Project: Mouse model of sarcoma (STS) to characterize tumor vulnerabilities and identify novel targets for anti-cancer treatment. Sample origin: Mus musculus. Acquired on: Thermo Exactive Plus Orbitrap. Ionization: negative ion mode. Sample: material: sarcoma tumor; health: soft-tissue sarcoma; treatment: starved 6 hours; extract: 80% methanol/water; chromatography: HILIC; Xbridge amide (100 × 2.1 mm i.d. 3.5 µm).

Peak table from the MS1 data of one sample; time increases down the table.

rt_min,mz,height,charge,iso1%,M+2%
8.62,122.970,1.2e4,-,-,-
8.62,193.100,1.1e4,-,-,-
8.62,135.045,1.1e4,-,-,-
8.62,909.926,1.1e4,-,-,-
8.62,145.098,9.8e3,-,-,-
8.62,456.283,9.4e3,-,-,-
8.62,246.951,8.7e3,-,-,-
8.62,910.082,8.2e3,-,-,-
8.62,261.129,8.1e3,-,-,-
8.62,127.076,7.1e3,-,-,-
8.62,250.021,7.0e3,-,-,-
8.64,398.131,2.3e5,1,13,-
8.64,242.115,3.8e4,-,-,-
8.64,317.147,1.6e4,-,-,-
8.64,136.962,1.2e4,-,-,-
8.64,482.262,8.8e3,-,-,-
8.64,114.020,7.3e3,-,-,-
8.64,282.107,6.9e3,-,-,-
8.66,232.131,2.5e4,-,-,-
8.66,152.927,2.0e4,-,-,-
8.66,152.044,1.3e4,-,-,-
8.66,131.091,8.5e3,-,-,-
8.66,120.020,7.5e3,-,-,-
8.66,191.108,6.3e3,-,-,-
8.66,187.098,6.2e3,-,-,-
8.69,132.982,1.1e5,-,-,-
8.69,725.240,1.0e5,1,31,-
8.69,503.162,8.2e4,-,-,-
8.69,763.197,7.5e4,1,26,-
8.69,238.912,5.0e4,-,-,-
8.69,905.342,3.6e4,-,-,-
8.69,545.172,3.4e4,-,-,-
8.69,587.184,3.4e4,-,-,-
8.69,687.201,2.9e4,-,-,-
8.69,605.194,2.8e4,-,-,-
8.69,747.221,2.7e4,-,-,-
8.69,201.022,2.4e4,-,-,-
8.69,240.907,1.2e4,-,-,-
8.69,203.056,9.3e3,-,-,-
8.69,301.164,8.8e3,-,-,-
8.69,239.912,8.2e3,-,-,-
8.69,149.061,7.8e3,-,-,-
8.69,169.087,7.4e3,-,-,-
8.69,260.952,7.2e3,-,-,-
8.69,158.912,6.8e3,-,-,-
8.69,172.098,6.8e3,-,-,-
8.69,141.024,6.5e3,-,-,-
8.71,236.993,7.2e4,-,-,-
8.71,283.029,2.1e4,-,-,-
8.71,273.157,2.0e4,-,-,-
8.71,157.087,1.6e4,-,-,-
8.71,182.989,1.1e4,-,-,-
8.71,180.958,1.0e4,-,-,-
8.71,148.973,7.8e3,-,-,-
8.71,168.999,7.7e3,-,-,-
8.71,112.986,7.7e3,-,-,-
8.71,272.089,7.4e3,-,-,-
8.71,368.038,6.6e3,-,-,-
8.71,260.976,6.6e3,-,-,-
8.71,333.121,6.2e3,-,-,-
8.74,178.945,4.5e4,-,-,-
8.74,447.212,2.4e4,-,-,-
8.74,194.982,2.2e4,-,-,-
8.74,160.977,1.4e4,-,-,-
8.74,168.981,1.3e4,-,-,-
8.74,158.082,1.3e4,-,-,-
8.74,152.971,9.7e3,-,-,-
8.74,176.943,8.2e3,-,-,-
8.74,234.931,7.6e3,-,-,-
8.74,228.205,6.4e3,-,-,-
8.76,116.929,3.0e4,-,-,-
8.76,156.943,2.2e4,-,-,-
8.76,175.025,2.0e4,-,-,-
8.76,158.944,1.5e4,-,-,-
8.76,204.971,1.4e4,-,-,-
8.76,119.000,1.2e4,-,-,-
8.76,127.015,1.0e4,-,-,-
8.76,240.948,1.0e4,-,-,-
8.76,222.915,9.2e3,-,-,-
8.76,264.909,8.4e3,-,-,-
8.76,159.010,7.8e3,-,-,-
8.76,185.118,7.2e3,-,-,-
8.76,158.939,7.2e3,-,-,-
8.76,258.892,7.0e3,-,-,-
8.76,161.019,6.6e3,-,-,-
8.76,140.978,6.1e3,-,-,-
8.76,198.966,6.0e3,-,-,-
8.78,200.955,2.9e4,-,-,-
8.78,181.010,2.7e4,-,-,-
8.78,224.916,2.3e4,-,-,-
8.78,260.893,1.6e4,-,-,-
8.78,174.954,1.3e4,-,-,-
8.78,228.932,1.2e4,-,-,-
8.78,192.920,1.0e4,-,-,-
8.78,206.950,7.9e3,-,-,-
8.78,162.960,7.6e3,-,-,-
8.78,119.002,7.2e3,-,-,-
8.78,358.870,6.3e3,-,-,-
8.81,176.044,6.6e4,-,-,-
8.81,188.940,2.2e4,-,-,-
8.81,194.906,2.0e4,-,-,-
8.81,240.964,1.9e4,-,-,-
8.81,198.954,1.8e4,-,-,-
8.81,199.008,6.0e3,-,-,-
8.83,159.015,3.0e5,1,12,8
8.83,166.984,1.8e5,-,-,-
8.83,827.272,1.2e5,1,33,-
8.83,176.984,8.5e4,-,-,-
8.83,172.958,6.9e4,-,-,-
8.83,117.004,4.8e4,-,-,-
8.83,154.947,3.1e4,-,-,-
8.83,167.983,2.0e4,-,-,-
8.83,239.040,1.7e4,-,-,-
8.83,141.021,1.5e4,-,-,-
8.83,178.985,1.2e4,-,-,-
8.83,196.994,1.1e4,-,-,-
8.83,241.018,1.1e4,-,-,-
8.83,201.016,1.0e4,-,-,-
8.83,168.949,9.7e3,-,-,-
8.83,187.061,7.8e3,-,-,-
8.83,118.041,7.4e3,-,-,-
8.83,115.025,6.7e3,-,-,-
8.86,203.023,2.1e5,-,-,-
8.86,202.026,1.5e5,-,-,-
8.86,204.913,4.4e4,-,-,-
8.86,232.976,3.2e4,-,-,-
8.86,126.905,2.3e4,-,-,-
8.86,156.067,1.9e4,-,-,-
8.86,219.007,1.9e4,-,-,-
8.86,154.056,1.8e4,-,-,-
8.86,154.067,1.6e4,-,-,-
8.86,223.020,1.3e4,-,-,-
8.86,234.976,9.3e3,-,-,-
8.86,201.035,7.5e3,-,-,-
8.88,160.949,2.2e5,-,-,-
8.88,116.960,1.7e5,-,-,-
8.88,192.018,1.6e5,-,-,-
8.88,236.918,1.2e5,-,-,-
8.88,256.938,7.0e4,-,-,-
8.88,220.996,3.9e4,-,-,-
8.88,154.069,1.9e4,-,-,-
8.90,376.907,2.8e5,-,-,-
8.90,432.816,2.3e5,-,-,-
8.90,232.903,2.0e5,-,-,-
8.90,196.926,2.0e5,-,-,-
8.90,328.891,1.6e5,-,-,-
8.90,230.914,1.3e5,-,-,-
8.90,254.891,1.2e5,-,-,-
8.90,384.996,8.7e4,-,-,-
8.90,461.227,6.9e4,-,-,-
8.90,196.983,6.1e4,-,-,-
8.90,314.906,5.8e4,-,-,-
8.90,216.994,5.3e4,-,-,-
8.90,272.970,4.7e4,-,-,-
8.90,271.105,4.3e4,-,-,-
8.90,264.961,3.7e4,-,-,-
8.90,463.978,3.5e4,-,-,-
8.90,310.880,3.4e4,-,-,-
8.90,224.166,3.0e4,-,-,-
8.90,143.021,2.5e4,-,-,-
8.92,450.845,2.2e5,-,-,-
8.92,352.868,1.9e5,-,-,-
8.92,337.092,1.4e5,-,-,-
8.92,332.878,1.4e5,-,-,-
8.92,474.883,1.3e5,-,-,-
8.92,628.772,1.3e5,-,-,-
8.92,378.865,1.2e5,-,-,-
8.92,394.860,1.2e5,-,-,-
8.92,296.919,1.2e5,-,-,-
8.92,280.888,1.1e5,-,-,-
8.92,292.924,1.1e5,-,-,-
8.92,289.995,1.1e5,-,-,-
8.92,564.791,8.8e4,-,-,-
8.92,492.837,8.0e4,-,-,-
8.92,426.868,8.0e4,-,-,-
8.92,630.769,7.4e4,-,-,-
8.92,592.811,6.8e4,-,-,-
8.92,524.844,6.2e4,-,-,-
8.92,290.935,6.2e4,-,-,-
8.92,387.973,5.8e4,-,-,-
8.92,466.813,5.8e4,-,-,-
8.92,228.039,4.4e4,-,-,-
8.92,196.945,4.4e4,-,-,-
8.92,412.884,4.0e4,-,-,-
8.92,357.000,3.9e4,-,-,-
8.92,116.976,1.5e4,-,-,-
8.94,256.947,1.7e5,-,-,-
8.94,670.839,1.5e5,-,-,-
8.94,430.855,1.5e5,-,-,-
8.94,574.820,1.2e5,-,-,-
8.94,396.877,8.9e4,-,-,-
8.94,493.859,8.6e4,-,-,-
8.94,588.892,7.6e4,-,-,-
8.94,566.849,6.9e4,-,-,-
8.94,672.838,6.4e4,-,-,-
8.94,825.729,5.4e4,-,-,-
8.94,662.768,5.2e4,-,-,-
8.94,658.790,3.9e4,-,-,-
8.94,590.889,3.2e4,-,-,-
8.96,354.925,3.0e5,-,-,-
